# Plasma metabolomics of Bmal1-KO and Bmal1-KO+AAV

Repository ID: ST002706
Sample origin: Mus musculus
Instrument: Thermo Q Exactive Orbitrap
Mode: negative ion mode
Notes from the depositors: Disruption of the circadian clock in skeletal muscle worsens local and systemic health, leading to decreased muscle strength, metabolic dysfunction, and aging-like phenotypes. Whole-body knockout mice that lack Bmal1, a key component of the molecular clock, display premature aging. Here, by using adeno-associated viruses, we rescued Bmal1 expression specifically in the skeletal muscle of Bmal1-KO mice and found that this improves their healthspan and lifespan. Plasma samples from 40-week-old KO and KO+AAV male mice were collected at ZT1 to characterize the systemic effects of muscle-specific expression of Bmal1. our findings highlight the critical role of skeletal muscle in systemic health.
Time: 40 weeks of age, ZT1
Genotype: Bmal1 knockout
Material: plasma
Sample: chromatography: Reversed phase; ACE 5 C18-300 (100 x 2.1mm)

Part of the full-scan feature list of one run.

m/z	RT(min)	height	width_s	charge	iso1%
99.925	0.06	4.8e5	1	1	13
132.923	0.06	2.8e5	1	-	-
113.926	0.06	1.2e5	1	-	-
340.000	0.06	4.4e5	1	1	20
184.916	0.06	1.4e5	1	-	-
80.916	0.06	9.5e4	1	-	-
101.941	0.06	9.3e4	1	-	-
78.918	0.06	8.1e4	1	-	-
207.918	0.06	5.8e5	1	-	-
465.304	0.06	5.5e5	1	1	34
203.936	0.06	5.0e5	1	-	-
804.573	0.06	4.7e5	1	1	43
826.559	0.06	4.2e5	1	1	45
178.815	0.06	4.1e5	1	-	-
579.389	0.06	3.9e5	1	1	33
854.591	0.06	3.7e5	1	1	47
129.976	0.06	2.9e5	1	-	-
224.908	0.06	2.8e5	1	-	-
337.311	0.06	2.4e5	1	-	-
176.817	0.06	2.3e5	1	-	-
197.890	0.06	2.1e5	1	-	-
572.131	0.06	1.8e5	1	-	-
885.549	0.06	1.7e5	1	1	52
173.118	0.06	1.6e5	1	-	-
159.947	0.06	1.5e5	1	-	-
824.544	0.06	1.4e5	1	-	-
269.131	0.06	1.3e5	1	-	-
157.087	0.06	9.7e4	3	-	-
600.126	0.06	9.7e4	1	-	-
157.931	0.06	9.4e4	2	-	-
123.902	0.06	9.2e4	1	-	-
143.071	0.06	9.2e4	5	-	-
171.103	0.06	9.1e4	1	-	-
290.853	0.06	8.6e4	1	-	-
800.544	0.06	7.9e4	1	-	-
131.071	0.06	7.8e4	1	-	-
136.863	0.07	5.5e5	1	-	-
163.929	0.07	4.1e5	1	-	-
192.928	0.07	3.4e5	2	-	-
170.871	0.07	2.5e5	1	-	-
126.881	0.07	2.0e5	1	-	-
172.868	0.07	1.5e5	1	-	-
159.887	0.07	1.5e5	1	-	-
153.900	0.07	1.3e5	1	-	-
161.884	0.07	1.2e5	1	-	-
128.878	0.07	1.2e5	1	-	-
394.890	0.07	1.2e5	1	-	-
248.960	0.07	1.1e5	1	-	-
140.986	0.07	8.1e4	32	-	-
90.933	0.07	7.9e4	2	-	-
136.910	0.07	6.1e5	2	-	-
213.055	0.07	4.3e5	1	-	-
180.973	0.07	4.2e5	32	-	-
305.082	0.07	4.0e5	1	-	-
137.024	0.07	2.9e5	1	-	-
194.924	0.07	1.3e5	2	-	-
231.931	0.07	6.9e5	2	1	14
321.872	0.07	3.7e5	1	1	17
187.942	0.07	3.5e5	2	-	-
98.906	0.07	1.6e5	1	-	-
179.936	0.07	1.2e5	2	-	-
100.904	0.07	1.0e5	1	-	-
83.024	0.07	8.6e4	1	-	-
325.853	0.07	8.0e4	1	-	-
262.858	0.08	7.3e5	1	1	7
258.915	0.08	6.2e5	2	1	7
408.788	0.08	3.8e5	1	1	11
306.868	0.08	3.6e5	1	1	20
145.942	0.08	3.2e5	2	-	-
189.931	0.08	3.2e5	2	-	-
207.931	0.08	3.0e5	8	1	5
280.868	0.08	2.7e5	1	-	-
291.083	0.08	2.6e5	3	1	10
334.863	0.08	2.3e5	1	-	-
206.972	0.08	2.3e5	1	-	-
396.788	0.08	2.3e5	1	-	-
147.939	0.08	2.2e5	2	-	-
335.862	0.08	2.1e5	1	-	-
340.835	0.08	2.1e5	1	-	-
476.776	0.08	2.0e5	1	-	-
554.718	0.08	2.0e5	1	-	-
138.907	0.08	1.9e5	2	-	-
376.851	0.08	1.9e5	1	-	-
326.829	0.08	1.8e5	1	-	-
320.886	0.08	1.7e5	1	-	-
100.004	0.08	1.7e5	33	-	-
264.873	0.08	1.6e5	1	-	-
212.916	0.08	1.4e5	2	-	-
194.905	0.08	1.4e5	2	-	-
386.840	0.08	1.4e5	1	-	-
298.835	0.08	1.4e5	1	-	-
307.853	0.08	1.4e5	1	-	-
482.789	0.08	1.3e5	1	-	-
72.992	0.08	1.2e5	2	-	-
316.870	0.08	1.2e5	2	1	31
404.845	0.08	1.2e5	1	-	-
88.003	0.08	1.1e5	1	-	-
100.953	0.08	1.0e5	2	-	-
260.863	0.08	9.8e4	1	-	-
362.875	0.08	9.8e4	3	1	31
250.858	0.08	8.9e4	1	-	-
196.921	0.08	8.8e4	2	-	-
278.853	0.08	8.0e4	1	-	-
187.929	0.08	7.7e4	1	-	-
326.903	0.08	2.0e5	2	-	-
152.978	0.08	1.8e5	2	-	-
188.913	0.08	1.4e5	1	-	-
472.833	0.08	1.1e5	1	-	-
186.934	0.09	1.7e5	2	-	-
129.056	0.09	1.6e5	33	1	7
173.926	0.09	1.3e5	2	-	-
115.920	0.09	9.9e4	2	-	-
115.040	0.10	2.0e5	20	-	-
101.024	0.11	3.4e5	17	1	5
207.051	0.11	4.5e5	25	-	-
99.008	0.11	1.0e5	12	-	-
159.030	0.11	8.0e4	14	-	-
180.899	0.12	3.3e5	1	-	-
170.871	0.12	3.2e5	1	-	-
126.881	0.12	2.3e5	1	-	-
172.867	0.12	1.8e5	1	-	-
136.910	0.12	1.6e5	1	-	-
128.878	0.12	1.3e5	1	-	-
182.896	0.12	1.1e5	1	-	-
113.024	0.12	1.0e5	38	1	7
102.956	0.13	3.1e5	3	-	-
200.965	0.13	1.9e5	31	-	-
248.960	0.13	1.7e5	30	-	-
104.953	0.13	1.1e5	3	-	-
110.970	0.13	1.1e5	31	-	-
235.926	0.13	1.0e5	32	-	-
179.056	0.13	9.2e4	35	1	7
220.939	0.13	7.9e4	33	-	-
117.055	0.14	8.1e4	35	-	-
171.020	0.15	9.1e4	9	1	11
89.991	0.15	8.2e4	29	-	-
103.040	0.27	1.2e5	36	-	-
99.008	0.29	8.6e4	20	-	-
90.027	0.33	7.8e4	5	-	-
157.011	0.33	2.7e5	29	-	-
198.936	0.33	1.6e5	33	-	-
96.960	0.50	1.5e5	33	-	-
90.027	0.50	7.7e4	4	-	-
96.969	0.51	1.3e5	33	-	-
75.008	0.58	1.7e5	37	-	-
87.008	0.59	3.1e5	31	-	-
160.842	0.60	2.2e5	1	-	-
162.839	0.60	1.9e5	1	-	-
126.881	0.60	1.5e5	2	-	-
128.878	0.60	8.6e4	2	-	-
170.871	0.60	1.7e5	2	-	-
172.867	0.60	1.0e5	2	-	-
166.924	0.61	1.3e5	4	-	-
203.004	0.62	1.3e5	4	-	-
148.949	0.63	3.9e5	4	-	-
278.907	0.63	2.5e5	3	-	-
200.952	0.63	2.0e5	3	-	-
164.927	0.63	3.4e5	4	-	-
132.981	0.63	3.3e5	4	-	-
160.982	0.63	3.3e5	4	-	-
131.984	0.63	3.1e5	4	-	-
150.947	0.63	2.0e5	4	-	-
70.998	0.63	1.3e5	2	-	-
86.993	0.63	1.2e5	3	-	-
102.988	0.63	1.2e5	4	1	11
294.884	0.63	9.3e4	3	-	-
322.941	0.63	2.7e5	3	1	31
176.960	0.63	2.6e5	4	-	-
172.940	0.63	1.3e5	3	-	-
218.982	0.64	1.7e5	4	-	-
434.871	0.64	5.1e5	3	1	11
218.945	0.64	1.3e5	3	-	-
504.880	0.64	1.1e5	2	-	-
286.920	0.64	1.1e5	3	1	12
422.887	0.64	9.4e4	3	-	-
532.874	0.64	5.3e5	2	1	35
388.937	0.64	4.2e5	3	1	29
516.896	0.64	4.1e5	2	1	49
387.940	0.64	4.0e5	3	-	-
548.851	0.64	3.4e5	2	1	22
262.929	0.64	3.2e5	3	1	31
156.963	0.64	3.0e5	4	-	-
292.928	0.64	2.1e5	3	1	16
308.906	0.64	1.6e5	3	-	-
280.904	0.64	1.3e5	3	-	-
564.828	0.64	9.2e4	2	-	-
392.889	0.64	9.2e4	3	1	29
178.949	0.65	4.5e5	4	-	-
306.926	0.65	1.9e5	3	1	13
600.861	0.65	1.6e5	2	1	49
276.953	0.65	1.5e5	3	-	-
406.910	0.65	1.4e5	3	-	-
616.839	0.65	1.3e5	2	-	-
470.903	0.65	7.2e5	2	1	31
486.881	0.65	6.2e5	2	1	23
502.859	0.65	2.1e5	2	1	18
668.848	0.65	1.1e5	1	-	-
426.933	0.65	9.9e4	2	-	-
259.078	0.65	8.8e4	1	-	-
372.901	0.65	6.7e5	1	1	6
